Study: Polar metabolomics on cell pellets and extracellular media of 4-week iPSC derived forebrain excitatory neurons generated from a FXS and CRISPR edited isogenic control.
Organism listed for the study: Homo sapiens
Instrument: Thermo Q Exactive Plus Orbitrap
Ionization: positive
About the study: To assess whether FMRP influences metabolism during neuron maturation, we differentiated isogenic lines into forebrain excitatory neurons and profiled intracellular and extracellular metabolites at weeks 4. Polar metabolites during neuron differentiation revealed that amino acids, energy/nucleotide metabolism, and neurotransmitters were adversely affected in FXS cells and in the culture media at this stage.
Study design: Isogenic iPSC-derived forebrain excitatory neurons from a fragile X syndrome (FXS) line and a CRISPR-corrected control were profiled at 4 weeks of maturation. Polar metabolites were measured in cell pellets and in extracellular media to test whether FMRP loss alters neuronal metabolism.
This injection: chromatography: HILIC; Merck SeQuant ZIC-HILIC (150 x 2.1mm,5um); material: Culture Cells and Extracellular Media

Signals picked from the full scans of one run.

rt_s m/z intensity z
473 112.087 9.4e5 -
473 124.087 8.0e5 -
473 96.081 7.2e5 -
474 106.087 4.2e6 1
474 93.045 1.6e6 1
474 194.033 1.1e6 1
474 147.113 8.8e5 -
474 182.093 8.2e5 -
476 200.041 1.6e6 1
476 138.103 1.1e6 1
476 156.072 1.1e6 -
477 86.097 3.8e6 -
477 389.048 1.2e6 -
477 156.068 6.0e5 -
478 178.059 2.9e7 1
478 367.066 1.6e6 -
478 111.056 1.5e6 -
480 74.097 7.7e6 -
480 90.092 8.8e5 -
487 116.071 5.4e6 -
490 97.077 1.0e6 -
491 74.097 7.8e6 -
491 112.087 7.7e5 -
493 100.113 9.4e5 -
494 123.056 1.5e6 -
496 365.105 6.7e6 1
496 131.118 4.2e6 1
496 133.061 2.6e6 1
496 97.077 9.0e5 -
496 177.025 8.7e5 -
496 381.079 8.3e5 1
496 576.194 8.2e5 1
501 132.102 7.4e6 -
501 116.071 5.9e6 -
501 97.077 9.7e5 -
501 128.954 6.0e5 -
503 70.066 5.9e5 -
507 111.092 2.1e6 -
510 112.087 7.1e5 -
511 156.077 9.6e7 1
511 95.061 1.2e6 -
511 255.044 6.8e5 1
513 106.050 6.2e6 1
513 150.014 2.5e6 -
513 111.075 1.4e6 -
513 124.087 6.5e5 -
513 233.062 6.2e5 1
513 122.072 6.2e5 -
514 74.097 9.2e6 -
514 171.149 3.5e6 -
514 112.087 9.6e5 -
514 98.072 9.3e5 -
514 153.077 7.9e5 -
514 127.087 6.9e5 -
514 156.072 6.0e5 -
516 106.050 6.8e6 -
516 157.080 6.7e6 1
516 87.092 7.4e5 -
516 88.040 7.4e5 -
517 277.038 6.7e5 -
520 74.097 9.1e6 -
520 88.076 5.1e6 -
526 111.056 9.7e5 -
526 139.018 6.5e5 -
527 90.092 9.6e5 -
529 74.097 9.5e6 -
529 88.076 4.9e6 -
529 111.092 2.4e6 -
529 100.113 1.1e6 -
529 139.123 1.0e6 -
529 147.113 8.5e5 -
529 97.077 8.2e5 -
529 87.092 7.6e5 1
529 96.081 7.5e5 -
534 171.149 5.2e6 -
536 116.071 1.9e7 1
536 74.097 1.7e7 -
536 239.106 7.1e6 -
536 144.982 4.2e6 -
536 206.104 3.2e6 1
536 130.159 2.3e6 -
536 100.113 2.1e6 -
536 146.980 1.9e6 -
536 120.066 1.8e6 -
536 123.056 1.6e6 -
536 70.066 1.4e6 1
536 154.990 1.3e6 -
536 155.154 9.5e5 -
536 97.077 8.0e5 -
536 162.113 7.6e5 -
536 73.077 7.3e5 -
536 416.373 6.4e5 -
537 128.954 1.2e6 -
542 123.041 1.7e6 -
542 139.018 7.3e5 -
543 86.097 2.6e6 -
549 74.097 7.8e6 -
549 97.077 7.8e5 -
552 192.033 6.3e5 1
556 139.123 9.8e5 -
